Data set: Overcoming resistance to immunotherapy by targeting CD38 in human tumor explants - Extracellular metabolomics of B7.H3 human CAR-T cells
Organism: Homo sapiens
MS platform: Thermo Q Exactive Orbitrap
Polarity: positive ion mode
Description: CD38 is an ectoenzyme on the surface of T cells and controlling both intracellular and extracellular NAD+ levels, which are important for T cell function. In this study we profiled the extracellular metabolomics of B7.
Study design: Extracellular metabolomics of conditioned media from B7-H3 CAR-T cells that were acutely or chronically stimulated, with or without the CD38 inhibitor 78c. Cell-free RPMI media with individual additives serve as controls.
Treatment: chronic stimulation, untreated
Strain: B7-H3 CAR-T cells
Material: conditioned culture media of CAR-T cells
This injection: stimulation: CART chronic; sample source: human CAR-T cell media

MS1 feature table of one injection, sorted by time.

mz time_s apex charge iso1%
287.044 533 1.3e6 - -
95.060 533 1.2e6 - -
138.066 533 1.1e6 - -
258.000 533 8.5e5 - -
220.118 533 8.4e5 - -
111.044 533 8.0e5 - -
121.063 533 7.8e5 - -
289.041 533 7.0e5 - -
91.736 533 5.6e5 - -
233.077 534 3.3e6 - -
184.074 534 3.3e6 - -
104.112 534 3.2e6 - -
104.080 534 1.8e6 - -
716.061 534 1.6e6 - -
115.050 534 1.3e6 - -
125.000 534 1.3e6 - -
204.098 534 1.2e6 - -
263.146 534 1.1e6 - -
120.061 534 1.1e6 - -
307.111 534 7.4e5 - -
194.033 534 6.4e5 - -
124.040 534 5.0e5 - -
140.082 536 2.4e6 - -
280.092 536 2.4e6 - -
111.068 536 2.0e6 - -
291.160 536 2.0e6 - -
187.069 536 1.8e6 - -
200.041 536 1.2e6 - -
184.097 536 1.1e6 - -
146.044 536 7.8e5 - -
174.998 536 6.2e5 - -
98.060 536 5.1e5 - -
166.086 537 3.0e6 - -
336.087 537 2.2e6 - -
445.163 537 1.5e6 - -
389.179 537 1.4e6 - -
163.098 537 1.1e6 - -
215.066 537 1.0e6 - -
196.064 538 3.0e6 - -
82.053 538 1.5e6 - -
266.109 538 9.3e5 - -
202.108 539 3.0e6 - -
132.087 539 2.9e6 - -
112.087 539 2.4e6 - -
320.115 539 2.3e6 - -
190.119 539 1.1e6 - -
179.037 539 1.0e6 - -
362.084 539 1.0e6 - -
319.118 539 8.3e5 - -
255.059 539 8.2e5 - -
252.108 539 4.4e5 - -
196.097 540 2.2e6 - -
130.063 540 7.3e5 - -
227.066 540 5.8e5 - -
197.092 541 1.3e6 - -
499.182 541 7.9e5 - -
131.082 541 6.8e5 - -
251.112 541 5.0e5 - -
168.113 542 2.3e6 - -
500.178 542 2.1e6 1 23
202.083 542 5.2e5 - -
293.098 542 4.3e5 - -
241.130 542 4.3e5 - -
220.108 542 3.8e5 - -
142.050 542 3.7e5 - -
273.108 544 2.9e6 - -
296.098 544 1.9e6 - -
174.076 544 1.6e6 - -
758.217 544 1.3e6 - -
230.096 544 1.0e6 - -
318.080 544 9.2e5 - -
165.095 544 7.5e5 - -
97.029 544 6.1e5 - -
100.076 544 5.4e5 - -
225.087 544 5.3e5 - -
91.052 544 5.2e5 - -
194.118 544 5.1e5 - -
141.066 544 5.0e5 - -
497.179 544 4.7e5 - -
109.076 544 4.4e5 - -
214.119 544 4.1e5 - -
122.085 544 3.8e5 - -
166.053 544 3.6e5 - -
143.082 544 3.4e5 - -
595.126 544 3.4e5 - -
377.086 545 3.1e6 - -
458.168 545 1.5e6 - -
237.108 545 1.2e6 - -
166.098 545 1.0e6 - -
172.097 545 1.0e6 - -
188.092 545 7.8e5 - -
345.056 545 7.2e5 - -
133.105 545 6.4e5 - -
371.134 545 5.6e5 - -
382.152 545 5.0e5 - -
369.088 545 4.3e5 - -
409.074 545 4.3e5 - -
222.097 545 4.2e5 - -
372.131 546 1.9e6 1 19
148.043 546 1.8e6 - -
275.087 546 1.4e6 - -
184.108 546 1.3e6 - -
188.067 546 1.2e6 - -
186.076 546 1.1e6 - -
376.090 546 8.8e5 - -
170.081 546 7.4e5 - -
393.060 546 6.7e5 - -
342.140 546 5.9e5 - -
119.045 546 5.1e5 - -
282.118 546 4.8e5 - -
278.124 546 4.7e5 - -
315.088 546 4.2e5 - -
263.074 546 4.2e5 - -
92.059 546 4.0e5 - -
196.107 546 4.0e5 - -
265.057 546 3.6e5 - -
759.215 547 2.4e6 1 31
277.103 547 1.4e6 - -
579.152 547 1.2e6 - -
163.060 547 1.2e6 - -
578.155 547 8.3e5 - -
166.090 547 7.4e5 - -
364.122 547 7.4e5 - -
335.013 547 7.0e5 - -
166.071 547 6.9e5 - -
165.051 547 6.6e5 - -
675.138 547 6.4e5 - -
221.063 547 6.4e5 - -
215.103 547 6.1e5 - -
281.030 547 5.7e5 - -
109.029 547 5.2e5 - -
430.109 547 5.0e5 - -
218.102 547 4.2e5 - -
184.046 547 4.2e5 - -
674.141 547 3.8e5 - -
157.050 547 3.5e5 - -
250.092 547 3.4e5 - -
284.080 548 2.7e6 - -
234.077 548 2.5e6 1 22
145.050 548 1.9e6 - -
244.079 548 1.8e6 - -
323.095 548 1.8e6 - -
306.030 548 1.6e6 - -
406.080 548 1.5e6 - -
85.028 548 1.5e6 - -
127.039 548 1.4e6 - -
208.082 548 1.3e6 - -
155.045 548 1.2e6 - -
175.119 548 9.7e5 - -
383.116 548 8.5e5 - -
173.056 548 8.2e5 - -
571.166 548 7.6e5 - -
494.079 548 7.3e5 - -
469.080 548 6.5e5 - -
323.000 548 6.4e5 - -
191.067 548 5.8e5 - -
216.087 548 5.7e5 - -
404.157 548 5.6e5 - -
199.101 548 5.5e5 - -
219.027 548 5.2e5 - -
487.090 548 5.1e5 - -
217.082 548 5.0e5 - -
301.074 548 4.9e5 - -
250.051 548 4.8e5 - -
189.087 548 4.8e5 - -
419.080 548 4.6e5 - -
160.061 548 4.2e5 - -
566.210 548 3.9e5 - -
555.223 548 3.8e5 - -
220.082 548 3.3e5 - -
133.032 548 3.3e5 - -
302.071 549 2.8e6 - -
495.076 549 1.4e6 - -
368.136 549 8.5e5 - -
170.058 549 6.5e5 - -
409.113 549 5.7e5 - -
144.077 549 5.4e5 - -
261.108 549 4.5e5 - -
449.061 549 4.5e5 - -
192.087 549 4.2e5 - -
345.077 550 7.5e5 - -
367.150 550 7.1e5 - -
389.167 550 6.2e5 - -
189.124 552 8.3e5 - -
482.135 552 6.2e5 - -
198.076 552 4.6e5 - -
302.135 553 1.8e6 - -
515.190 553 1.6e6 - -
286.151 553 9.6e5 - -
160.108 553 7.8e5 - -
250.111 553 7.3e5 - -
70.065 553 5.2e5 - -
228.196 553 4.2e5 - -
147.056 554 8.1e5 - -
128.082 554 4.3e5 - -
418.194 554 3.8e5 - -
185.032 556 3.4e6 - -
130.010 556 3.4e6 - -
357.108 556 2.5e6 1 16
130.033 556 1.2e6 - -
130.063 556 9.0e5 - -
337.109 556 8.3e5 - -
373.081 556 6.6e5 - -
297.131 556 4.9e5 - -
152.032 557 3.3e6 - -
212.101 557 6.3e5 - -
129.055 557 5.6e5 - -
337.097 557 5.0e5 - -
203.080 557 4.4e5 - -
359.091 557 4.2e5 - -
191.041 558 3.2e6 - -
112.039 558 1.2e6 - -
315.115 558 1.1e6 - -
315.128 558 7.6e5 - -
331.111 558 7.4e5 - -
82.065 558 5.5e5 - -
287.110 558 3.6e5 - -
157.097 560 1.3e6 - -
112.076 560 8.3e5 - -
80.050 560 7.4e5 - -
85.052 560 7.3e5 - -
91.736 560 4.3e5 - -
110.027 560 3.5e5 - -
130.058 561 1.9e6 - -
110.060 561 1.4e6 - -
173.092 561 1.4e6 - -
728.854 561 8.9e5 - -
358.164 561 8.0e5 - -
111.044 561 7.2e5 - -
127.087 561 5.9e5 - -
225.054 561 5.8e5 - -
107.060 561 4.6e5 - -
295.114 562 3.1e6 - -
140.071 562 2.2e6 - -
317.095 562 1.3e6 - -
269.062 562 1.0e6 - -
316.055 562 4.8e5 - -
147.067 563 1.5e6 - -
293.145 563 1.3e6 - -
102.074 563 9.6e5 - -
147.097 564 1.2e6 - -
137.046 564 5.9e5 - -
211.108 564 5.7e5 - -
103.087 564 5.1e5 - -
149.071 564 4.7e5 - -
259.092 565 1.2e6 - -
169.097 565 4.3e5 - -
342.140 566 1.8e6 - -
290.085 566 1.5e6 - -
232.082 566 8.7e5 - -
261.145 566 7.3e5 - -
171.149 566 4.0e5 - -
950.822 568 8.1e5 - -
193.097 568 4.5e5 - -
74.024 569 1.4e6 - -
176.103 569 9.9e5 - -
147.126 569 6.1e5 - -
130.091 569 5.7e5 - -
287.084 569 5.4e5 - -
298.040 569 5.1e5 - -
153.066 569 4.9e5 - -
70.029 569 4.9e5 - -
231.098 570 1.8e6 1 14
134.058 570 1.4e6 - -
133.056 570 9.8e5 - -
157.061 570 9.7e5 - -
171.017 570 5.5e5 - -
133.069 570 3.9e5 - -
264.119 570 3.6e5 - -
454.111 571 3.1e6 1 27
177.025 571 1.9e6 - -
445.093 571 9.0e5 - -
251.096 571 4.8e5 - -
219.996 571 4.4e5 - -
950.932 571 4.4e5 - -
143.082 571 4.3e5 - -
215.103 571 4.2e5 - -
233.125 571 4.0e5 - -
112.112 571 3.9e5 - -
263.002 571 3.5e5 - -
207.124 571 3.3e5 - -
219.134 572 1.1e6 - -
199.072 572 8.4e5 - -
133.105 572 6.7e5 - -
285.069 572 6.2e5 - -
72.081 572 4.3e5 - -
204.134 572 4.1e5 - -
147.030 572 3.6e5 - -
254.066 573 4.3e5 - -
307.104 574 4.7e5 - -
261.000 574 4.2e5 - -
161.129 576 2.6e6 1 8
191.066 576 2.4e6 1 9
86.060 576 2.0e6 - -
87.044 576 1.7e6 - -
210.088 576 1.5e6 - -
249.096 576 1.5e6 - -
245.077 576 6.0e5 - -
228.111 576 5.8e5 - -
234.109 576 5.7e5 - -
256.093 576 5.6e5 - -
876.881 576 5.5e5 2 93
158.154 576 5.4e5 - -
189.087 576 5.2e5 - -
288.119 576 5.1e5 - -
173.056 576 3.7e5 - -
213.087 576 3.5e5 - -
342.103 576 3.3e5 - -
868.368 577 8.7e5 2 84
330.123 577 6.4e5 - -
136.076 577 4.6e5 - -
317.145 577 3.9e5 - -
214.071 577 3.4e5 - -
267.098 578 2.5e6 - -
229.082 578 8.5e5 - -
115.075 578 3.8e5 - -
303.082 578 3.4e5 - -
364.122 579 1.5e6 - -
120.045 579 1.3e6 - -
365.198 579 1.0e6 2 30
302.098 579 8.7e5 - -
299.135 579 6.8e5 - -
326.108 579 5.1e5 - -
339.103 579 4.6e5 - -
204.111 579 4.5e5 - -
289.079 579 3.8e5 - -
318.130 579 3.5e5 - -
348.090 579 3.5e5 - -
187.144 579 3.4e5 - -
126.055 580 1.8e6 - -
219.098 580 1.2e6 - -
148.097 580 9.0e5 - -
274.104 580 8.2e5 - -
152.047 580 7.0e5 - -
181.109 580 6.7e5 - -
118.065 580 6.0e5 - -
194.118 580 5.8e5 - -
213.048 580 5.3e5 - -
312.068 580 5.2e5 - -
89.071 580 4.6e5 - -
227.103 580 3.9e5 - -
155.107 580 3.8e5 - -
237.108 580 3.7e5 - -
268.093 581 9.0e5 - -
157.074 581 9.0e5 - -
324.068 581 6.8e5 - -
178.071 581 5.6e5 - -
217.082 581 4.3e5 - -
146.980 581 4.0e5 - -
301.151 581 3.8e5 - -
203.104 581 3.6e5 - -
391.174 581 3.5e5 - -
118.079 583 1.7e6 - -
175.119 583 1.6e6 - -
139.050 583 7.7e5 - -
150.014 583 6.9e5 - -
197.092 583 5.0e5 - -
399.145 583 4.6e5 - -
145.050 583 4.2e5 - -
127.039 583 4.2e5 - -
172.116 583 3.9e5 - -
179.082 583 3.4e5 - -
305.146 584 3.2e6 1 14
365.106 584 1.7e6 1 16
205.118 584 6.8e5 - -
247.165 584 5.5e5 - -
184.027 584 4.3e5 - -
212.104 584 3.5e5 - -
142.050 584 3.4e5 - -
150.076 585 1.4e6 - -
384.115 585 1.3e6 - -
311.095 585 1.1e6 - -
315.154 585 9.1e5 - -
188.092 585 4.3e5 - -
79.043 585 4.2e5 - -
117.066 585 3.8e5 - -
110.057 586 2.8e6 - -
235.129 586 2.6e6 1 7
353.119 586 7.2e5 - -
243.074 586 5.9e5 - -
252.108 586 5.8e5 - -
186.088 586 5.4e5 - -
273.065 586 4.0e5 - -
257.077 586 3.9e5 - -
200.056 586 3.8e5 - -
291.166 586 3.2e5 - -
216.063 587 1.9e6 - -
148.052 587 1.3e6 - -
224.067 587 9.7e5 - -
194.085 587 9.4e5 - -
300.130 587 4.3e5 - -
152.082 587 4.0e5 - -
156.083 587 3.8e5 - -
106.046 587 3.7e5 - -
148.053 588 1.8e6 - -
238.045 588 4.3e5 - -
70.065 588 3.6e5 - -
170.043 589 7.1e5 - -
292.142 589 6.0e5 - -
495.126 589 4.8e5 - -
